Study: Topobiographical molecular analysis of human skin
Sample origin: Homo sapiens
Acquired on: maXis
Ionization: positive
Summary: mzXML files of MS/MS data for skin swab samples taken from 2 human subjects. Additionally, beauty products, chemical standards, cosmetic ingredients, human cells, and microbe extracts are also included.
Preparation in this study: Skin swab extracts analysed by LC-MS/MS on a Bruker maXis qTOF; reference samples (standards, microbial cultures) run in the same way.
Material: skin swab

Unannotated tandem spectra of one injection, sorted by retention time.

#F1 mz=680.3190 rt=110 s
- Dominant [50-100%]: 337.1043	365.1367
- Intermediate [15-50%]: 366.1378
- Minor [0-15%]: 106.1112	164.0787	193.9968	338.1078	339.1118	352.8283	367.1382	387.0402	400.9826	436.4589	470.0187	479.8891	483.0082	509.0876	596.1246

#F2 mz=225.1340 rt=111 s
- Dominant [50-100%]: 109.0657	111.1211	124.0119	149.0590	150.9832	160.0418	165.0990	165.1271	179.9575	184.0694	184.9717	187.0975	191.0686	191.1096	196.9962	204.0428	205.0808	223.0980

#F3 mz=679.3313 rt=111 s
- Dominant [50-100%]: 337.1036	365.1348
- Intermediate [15-50%]: 338.1068	366.1371
- Minor [0-15%]: 110.9723	123.0441	173.1212	216.9849	256.0020	317.0635	332.0398	367.1455	368.1382	414.0989	433.1340	475.1100	487.8793	527.6003

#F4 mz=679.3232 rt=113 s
- Dominant [50-100%]: 337.1055	365.1372
- Intermediate [15-50%]: 366.1382
- Minor [0-15%]: 121.1001	147.0395	170.9048	186.0222	187.0024	209.0374	227.0657	266.0233	337.0474	338.1068	367.1403	442.1388	488.1299	504.0982	524.1355

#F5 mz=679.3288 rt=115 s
- Dominant [50-100%]: 365.1346
- Intermediate [15-50%]: 337.1049	366.1397
- Minor [0-15%]: 128.9849	167.1028	205.0211	237.0538	241.0438	249.0829	295.0826	338.1090	339.1220	345.1513	367.1456	422.0669	497.1541	576.9135	583.2198

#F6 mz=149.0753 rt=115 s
- Dominant [50-100%]: 105.0340
- Intermediate [15-50%]: 106.0354	107.0385	109.0621	110.0089	115.0087	121.0410	128.0158	130.0121	131.0865	136.0681	139.0481	139.9993	147.0973
- Minor [0-15%]: 113.0026	147.1721

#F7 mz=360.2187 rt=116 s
- Dominant [50-100%]: 163.0745
- Intermediate [15-50%]: 105.0327	164.0776
- Minor [0-15%]: 75.0469	143.0551	152.0772	192.9846	201.0391	227.0297	229.0984	236.0813	293.0709	295.0210	321.1070	329.1335	345.1105	358.2039

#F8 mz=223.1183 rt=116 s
- Dominant [50-100%]: 93.0714	95.0431	121.0650	139.0739	141.9562	144.0795	144.9925	149.0961	162.9347	165.1322	166.0558	167.0693	181.0466	201.0210	203.0557	205.0816	206.0889	207.0944

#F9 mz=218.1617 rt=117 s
- Dominant [50-100%]: 183.1009
- Intermediate [15-50%]: 155.1057	165.0904	184.1045
- Minor [0-15%]: 99.0422	105.0313	111.0791	115.9616	123.0813	127.0738	137.0904	141.0916	166.0942	167.1079	173.9934	187.0458	189.0852	215.0284

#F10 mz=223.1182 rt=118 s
- Dominant [50-100%]: 107.0820	205.0815	212.0867
- Intermediate [15-50%]: 96.9364	105.0712	110.0714	119.0868	123.0832	125.0991	131.0479	135.1188	157.9734	163.0737	194.0659	197.0492	207.0987	214.0747	216.0311

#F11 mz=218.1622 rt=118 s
- Dominant [50-100%]: 183.1003
- Minor [0-15%]: 95.0857	99.0449	100.0500	107.0841	122.0690	123.0792	126.0259	127.0839	131.0819	138.0371	138.0979	141.0897	155.1041	165.0896	167.1042	184.1051	215.0299

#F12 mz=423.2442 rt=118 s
- Dominant [50-100%]: 223.0937	225.1089	291.0852
- Intermediate [15-50%]: 123.0435	139.0390	165.0548	292.0906
- Minor [0-15%]: 124.0466	144.0508	147.0422	190.0597	206.9899	224.0981	227.0862	273.0670	293.0935	357.2299	421.1580

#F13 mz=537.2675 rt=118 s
- Dominant [50-100%]: 337.1046
- Intermediate [15-50%]: 338.1075
- Minor [0-15%]: 139.0434	156.0775	199.0610	211.0572	221.0541	223.0950	225.1114	226.1146	247.1160	266.0783	339.1172	346.7560	365.1371	437.1360	446.1778	491.0594

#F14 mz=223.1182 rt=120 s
- Dominant [50-100%]: 96.0577	105.0693	124.0452	139.0412	143.9960	174.0220	183.0334	192.0330	207.0969
- Intermediate [15-50%]: 95.0490	121.0673	149.0959	159.9732	163.1150	197.0494	199.0331	205.0837	206.0843

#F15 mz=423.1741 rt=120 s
- Dominant [50-100%]: 223.0941	225.1101	291.0870
- Intermediate [15-50%]: 123.0441	139.0382	224.0956	292.0899
- Minor [0-15%]: 140.0652	164.9944	165.0555	226.1080	227.0897	241.0879	256.0085	293.0923	343.9951	403.0341	407.1254

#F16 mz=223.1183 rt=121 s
- Dominant [50-100%]: 105.0427	109.0641	111.0477	116.0515	118.0411	141.9561	154.0572	167.1078	171.0487	174.0274	189.0441	197.0239	205.0351	205.0769	207.1100	210.9705	212.0490

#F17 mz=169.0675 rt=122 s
- Dominant [50-100%]: 141.0535
- Intermediate [15-50%]: 109.0277	111.0084	126.0322	167.0677
- Minor [0-15%]: 97.0265	98.0357	99.0462	115.0065	123.1168	129.0390	138.0441	141.0196	141.0912	142.0583	145.0643	150.0294	151.0466

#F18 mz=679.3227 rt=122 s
- Dominant [50-100%]: 365.1350
- Intermediate [15-50%]: 337.1041	366.1392
- Minor [0-15%]: 160.9914	189.0879	243.1068	309.1567	317.1254	338.1072	339.1104	340.0981	365.2027	367.1424	368.8784	372.1198	378.1849	379.1018	379.6827

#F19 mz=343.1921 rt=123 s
- Dominant [50-100%]: 163.0745
- Intermediate [15-50%]: 105.0329	164.0782	181.0490	325.0919
- Minor [0-15%]: 123.0443	153.0536	164.0201	171.0960	177.0567	182.0523	193.0501	199.0644	223.0924	226.0839	266.0750	341.2052	341.2677

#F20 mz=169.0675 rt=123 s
- Dominant [50-100%]: 141.0551
- Minor [0-15%]: 93.0333	107.0836	109.0269	110.0355	111.0069	111.0439	125.0595	126.0312	135.0832	142.0569	151.0413	151.0744	152.1068	154.0240

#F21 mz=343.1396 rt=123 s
- Dominant [50-100%]: 163.0748	181.0502
- Intermediate [15-50%]: 105.0339	164.0777	183.0620	325.0916
- Minor [0-15%]: 99.0423	106.0346	120.9972	123.0442	140.9772	155.0658	193.0517	193.0840	226.0840	259.0458	264.0036	341.2568

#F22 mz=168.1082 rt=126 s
- Dominant [50-100%]: 149.1171
- Intermediate [15-50%]: 131.1075
- Minor [0-15%]: 95.0838	110.0673	111.0083	112.0438	115.0023	117.0919	122.0580	123.0474	132.0901	139.0411	139.0763	141.0583	150.1202	152.1058	159.0900	166.0789

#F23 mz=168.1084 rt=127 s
- Dominant [50-100%]: 149.1169
- Intermediate [15-50%]: 125.9879	131.1057
- Minor [0-15%]: 85.0294	96.0536	103.0552	109.0288	112.0451	119.0607	121.0537	123.0781	123.1256	132.1128	146.0549	153.0893	159.0397	165.0452	166.1402

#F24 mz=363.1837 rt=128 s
- Dominant [50-100%]: 163.0751	167.0680
- Intermediate [15-50%]: 105.0324	164.0803	165.0528	181.0482	202.0939	203.0725	209.0630	211.0513	221.0450	223.0567	225.0894	230.1043	235.0069	279.1702	315.0791	343.1222

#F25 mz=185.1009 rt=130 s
- Dominant [50-100%]: 153.0545
- Intermediate [15-50%]: 125.0593	154.0613
- Minor [0-15%]: 95.0135	97.0625	97.9681	107.0491	110.0351	111.0433	111.0779	123.0823	137.0967	139.0377	139.0762	155.0343	155.0668	165.0895	170.0573

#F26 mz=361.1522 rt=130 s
- Dominant [50-100%]: 163.0741	181.0492
- Intermediate [15-50%]: 105.0329	164.0791	325.0912
- Minor [0-15%]: 95.0528	106.0383	108.0237	123.0408	133.0859	140.0437	158.9696	182.0523	185.0786	199.0594	208.0951	219.1222	343.1035

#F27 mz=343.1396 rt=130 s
- Dominant [50-100%]: 105.0337	163.0749
- Intermediate [15-50%]: 139.0397	164.0794	181.0505	185.0816
- Minor [0-15%]: 95.0140	106.0361	111.0437	125.0598	154.0611	188.0696	199.0628	211.0630	246.0670	259.0713	268.0636	300.1001

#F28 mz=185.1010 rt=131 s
- Dominant [50-100%]: 153.0545
- Intermediate [15-50%]: 125.0587	154.0608
- Minor [0-15%]: 94.0408	97.9689	110.0352	111.0424	113.9637	123.0426	123.0790	126.0640	141.0913	155.0393	155.0662	159.9695	165.0897	170.0553	183.1352

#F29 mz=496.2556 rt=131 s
- Dominant [50-100%]: 185.0798
- Intermediate [15-50%]: 153.0551	186.0820	311.1172	347.1328
- Minor [0-15%]: 125.0582	154.0641	155.0683	170.0555	179.0332	227.0909	263.0888	281.1032	282.1047	299.0828	299.1156	310.1260	317.1246

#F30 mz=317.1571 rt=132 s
- Dominant [50-100%]: 149.0593
- Intermediate [15-50%]: 105.0330	150.0627
- Minor [0-15%]: 98.9553	170.0580	171.0998	183.0593	197.0865	207.0787	218.0405	221.0796	248.0609	251.1203	263.0916	270.0726	270.1020	281.1024	317.1570

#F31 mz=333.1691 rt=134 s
- Dominant [50-100%]: 149.0594	167.0709
- Intermediate [15-50%]: 105.0349	137.0596	150.0620
- Minor [0-15%]: 115.0535	122.0373	123.0403	138.0606	149.0231	152.0412	152.0608	183.0766	271.0992	283.1012	303.1245	304.1268	315.1320

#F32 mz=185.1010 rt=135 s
- Dominant [50-100%]: 153.0539
- Intermediate [15-50%]: 123.0795	125.0589	154.0601	170.0561
- Minor [0-15%]: 95.0150	98.9613	99.0800	110.0349	111.0435	113.9600	126.0634	151.0755	155.0685	157.0902	166.0636	169.0842	173.0533

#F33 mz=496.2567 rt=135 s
- Dominant [50-100%]: 185.0805
- Intermediate [15-50%]: 186.0832	209.0807	227.0895	281.1002
- Minor [0-15%]: 115.0389	125.0596	133.0506	153.0533	154.0606	194.0556	263.0888	299.1123	311.1139	317.1223	318.1273	337.1004	347.1375

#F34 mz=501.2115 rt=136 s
- Dominant [50-100%]: 123.0416	154.0598	155.0707	165.0223	187.0893	194.9755	227.0817	249.0702	269.0305	271.0798	279.0627	283.1595	298.1024	343.1078	351.0975	390.1284	498.1452	499.1695

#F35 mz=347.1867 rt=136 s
- Dominant [50-100%]: 185.0805	211.0744
- Intermediate [15-50%]: 125.0615	153.0607	168.0577	231.0800	251.1048	253.0855	265.1198	269.1161	274.0800	275.1080	293.1194	294.1138	311.1258
- Minor [0-15%]: 139.0376	225.0865	234.0686

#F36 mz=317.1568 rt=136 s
- Dominant [50-100%]: 105.0324	149.0597
- Intermediate [15-50%]: 150.0644	194.0555	195.0602	197.0810	209.0788	227.0881	263.0902	283.1571
- Minor [0-15%]: 167.0736	179.0349	185.0819	198.0804	205.0466	229.0785	265.1444	281.1005

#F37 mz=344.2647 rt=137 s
- Dominant [50-100%]: 105.0341	163.0753
- Intermediate [15-50%]: 133.0851	164.0780	327.1996
- Minor [0-15%]: 150.9856	163.0362	165.0223	165.0802	171.0966	177.1143	185.0796	198.9825	211.0787	221.1444	265.1678	303.0674	328.1955

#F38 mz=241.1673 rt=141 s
- Dominant [50-100%]: 113.0597	117.0045	119.0825	123.0830	126.0974	142.9505	143.1098	149.1298	154.0623	173.0584	177.0885	181.0855	195.1033	196.0486	197.1345	221.0406	221.0867	239.1233

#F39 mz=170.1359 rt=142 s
- Dominant [50-100%]: 152.1068
- Minor [0-15%]: 94.0696	96.0469	107.0849	109.0766	110.0589	110.0961	112.0754	124.1119	127.1009	128.1066	134.0949	135.0841	142.0467	150.9855	151.0784	153.1097	159.1049

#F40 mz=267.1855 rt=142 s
- Dominant [50-100%]: 99.0442	105.0325	167.0770	171.1185	184.0639	210.1252	234.1848	239.1643	246.0700	249.1528	265.0995	265.1419
- Intermediate [15-50%]: 94.0783	153.0496	169.0849	183.0968	193.0858	207.1386

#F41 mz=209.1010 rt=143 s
- Dominant [50-100%]: 95.0876	107.0862	119.0216	121.1043	123.0802	125.0946	130.9999	149.0580	155.0607	161.0644	164.9847	170.1231	172.0579	189.1260	191.0660	191.1053	199.0412	207.0701

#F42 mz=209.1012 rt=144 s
- Dominant [50-100%]: 105.0321	123.0805	149.0599	207.0974	207.1368
- Intermediate [15-50%]: 116.0488	118.0260	135.1152	149.0948	149.1321	161.1304	163.1097	177.0527	189.1248	192.0878	193.1281
- Minor [0-15%]: 107.0861	124.0790

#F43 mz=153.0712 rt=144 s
- Dominant [50-100%]: 125.0598
- Intermediate [15-50%]: 93.0319	126.0615	140.0404	151.0368	151.0784
- Minor [0-15%]: 97.0715	103.0552	107.0882	109.0277	113.0237	121.0540	124.9657	125.0966	132.0242	135.0814	137.0950	141.0527

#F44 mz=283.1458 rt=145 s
- Dominant [50-100%]: 281.1341
- Intermediate [15-50%]: 125.0956	153.0863	193.0887	249.1107	265.1421	281.0995
- Minor [0-15%]: 117.0904	138.0650	167.1113	204.0341	206.9983	209.0849	211.0987	216.0835	219.0483	227.0383	233.0728

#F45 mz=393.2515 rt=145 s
- Dominant [50-100%]: 114.0999	137.0577	186.1195	203.0724	205.0406	211.0888	223.0952	225.1042	227.0563	233.0815	248.0887	280.1329	297.0970	309.1075	322.0834	330.1958	347.1852	384.8835

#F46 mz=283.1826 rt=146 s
- Dominant [50-100%]: 265.1432	281.1351
- Intermediate [15-50%]: 105.0345	109.0308	138.9846	143.0715	147.0440	165.0298	176.9322	183.0958	191.0722	196.0678	200.0803	205.0890	239.1087	265.1075	275.0646	276.1307

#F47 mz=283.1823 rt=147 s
- Dominant [50-100%]: 265.1428	281.1349
- Intermediate [15-50%]: 127.0710	139.0761	181.0863	247.1327	265.2538
- Minor [0-15%]: 93.0743	119.0914	177.0909	192.0877	195.1097	221.0420	223.0992	225.9940	247.2408	251.0848	268.0762

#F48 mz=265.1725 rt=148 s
- Dominant [50-100%]: 159.1168	193.0842	217.1216
- Intermediate [15-50%]: 98.9750	111.0451	115.0532	128.0615	141.0699	155.1068	175.0742	187.1141	189.0903	194.0912	199.1093	205.0923	231.1194	247.1352	251.0855

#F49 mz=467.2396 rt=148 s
- Dominant [50-100%]: 136.9995	145.0475	290.1033	307.1253	339.1050	455.1760
- Intermediate [15-50%]: 124.0322	142.0532	183.0671	184.0733	187.0646	206.1211	214.0135	259.1543	265.1481	313.1124	382.1232	391.1694

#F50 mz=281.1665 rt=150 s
- Dominant [50-100%]: 265.1392
- Intermediate [15-50%]: 109.0289	111.0791	119.0868	149.0307	150.1366	152.0624	163.0311	165.0453	167.1130	167.1464	180.0588	185.0958	192.0466	193.0680	209.1868	254.1031	266.1492

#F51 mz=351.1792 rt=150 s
- Dominant [50-100%]: 97.0971	105.0346	109.0663	155.0311	167.1105	169.1264	184.0660	211.0919	233.1031	250.0784	253.0078	264.0779	285.1101	291.1102	292.1254	325.7875	335.1483	349.1579

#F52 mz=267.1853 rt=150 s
- Dominant [50-100%]: 105.0733	121.0585	143.0908	161.0621	175.1124	179.1024	185.1418	190.7951	193.0757	204.0769	209.1174	233.1152	249.1073	265.1059	265.1466
- Intermediate [15-50%]: 135.0822	165.0888	202.1049

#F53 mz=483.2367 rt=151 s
- Dominant [50-100%]: 137.0612	315.1260
- Intermediate [15-50%]: 165.0555	215.0678	250.0780	251.0823	261.1109	283.1490	285.1219	289.0699	295.0789	297.1091	316.1256	331.1382	372.6877	390.1872	480.6905	481.1920

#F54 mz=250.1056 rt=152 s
- Dominant [50-100%]: 107.0462	132.0511	140.9866	170.1051	184.0542	187.1164	193.0655	200.0496	202.0737	215.1728	231.1483	235.0741	237.0245	238.0832
- Intermediate [15-50%]: 107.0882	177.0593	220.0088	229.1193

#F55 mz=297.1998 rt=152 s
- Dominant [50-100%]: 245.1130	254.0725	295.1477
- Intermediate [15-50%]: 93.0706	95.0857	143.0955	145.0530	151.1053	157.0640	179.0677	203.0736	221.1161	247.0222	263.1417	263.1642	271.0764	272.0754	279.1659

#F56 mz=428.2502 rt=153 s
- Dominant [50-100%]: 184.0728
- Intermediate [15-50%]: 104.1069	124.9985	145.0690	261.1148	410.1870
- Minor [0-15%]: 228.0611	250.0876	275.1967	296.1624	297.1109	319.0613	330.1222	351.1508	360.1327	365.2101	411.1934	415.2510

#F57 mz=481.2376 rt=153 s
- Dominant [50-100%]: 137.0598	315.1220
- Intermediate [15-50%]: 194.0714	297.1089	316.1232
- Minor [0-15%]: 138.0611	161.0594	167.0666	193.0599	222.0677	225.1100	253.0902	265.0870	271.0938	295.0833	298.1150	327.1190	451.1789

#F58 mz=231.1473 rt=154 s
- Dominant [50-100%]: 111.0798	157.0847	167.1061	175.0951	213.1129
- Intermediate [15-50%]: 107.0480	107.0869	110.9785	129.0751	138.1025	139.0760	143.0502	147.9786	168.1116	177.0992	184.0893	209.0113	214.1153

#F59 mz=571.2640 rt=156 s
- Dominant [50-100%]: 181.0501
- Intermediate [15-50%]: 337.1040	343.1010
- Minor [0-15%]: 147.0779	151.0393	153.0547	167.0696	182.0546	183.0500	199.0636	217.0785	253.1031	261.0623	283.1518	319.1156	320.1221	365.1354	569.1913

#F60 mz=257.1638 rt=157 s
- Dominant [50-100%]: 125.0969	221.1566	223.0961
- Intermediate [15-50%]: 105.0684	129.0671	131.0865	137.0717	137.0913	138.1025	141.0551	142.0438	180.0668	197.1245	199.0890	209.1220	211.1351	239.1625	255.1188
